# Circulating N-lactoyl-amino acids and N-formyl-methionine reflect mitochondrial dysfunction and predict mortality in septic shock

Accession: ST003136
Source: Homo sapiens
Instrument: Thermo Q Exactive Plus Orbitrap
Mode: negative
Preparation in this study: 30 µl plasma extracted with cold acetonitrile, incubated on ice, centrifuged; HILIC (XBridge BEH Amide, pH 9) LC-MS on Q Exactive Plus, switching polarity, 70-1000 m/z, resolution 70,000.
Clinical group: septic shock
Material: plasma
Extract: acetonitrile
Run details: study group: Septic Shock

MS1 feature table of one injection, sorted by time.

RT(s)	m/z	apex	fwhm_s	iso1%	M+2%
113	213.045	5.3e4	10	-	-
113	212.038	5.1e4	10	-	-
113	187.098	4.4e4	19	-	-
113	274.080	4.0e4	11	-	-
113	581.241	3.4e4	12	-	-
115	222.992	1.4e5	12	-	-
115	156.024	1.1e5	12	-	-
115	115.044	8.8e4	13	-	-
115	168.981	6.9e4	11	-	-
115	213.017	6.8e4	10	-	-
115	127.076	6.2e4	27	-	-
115	160.040	5.2e4	16	-	-
115	166.984	3.1e4	17	-	-
116	215.015	4.0e4	19	-	-
116	199.018	3.8e4	11	-	-
116	205.044	3.7e4	13	-	-
116	225.114	3.6e4	24	-	-
116	83.037	3.6e4	6	-	-
117	188.072	1.6e5	18	-	-
117	172.958	1.4e5	12	-	-
117	186.077	7.8e4	16	-	-
117	175.025	7.8e4	9	-	-
117	451.307	5.7e4	24	-	-
117	96.970	5.1e4	10	-	-
117	197.118	3.9e4	19	-	-
117	196.994	3.3e4	9	-	-
117	175.098	3.2e4	10	-	-
117	157.051	3.0e4	13	-	-
118	391.286	3.5e5	24	-	-
118	116.929	2.2e5	13	-	-
118	179.035	1.9e5	17	12	-
118	145.087	1.5e5	37	-	-
118	197.043	1.2e5	12	-	-
118	242.176	1.2e5	17	-	-
118	227.129	6.1e4	11	-	-
118	271.094	5.0e4	9	-	-
118	530.302	4.0e4	9	-	-
118	584.357	4.0e4	10	-	-
118	580.328	3.5e4	9	-	-
118	329.234	3.0e4	17	-	-
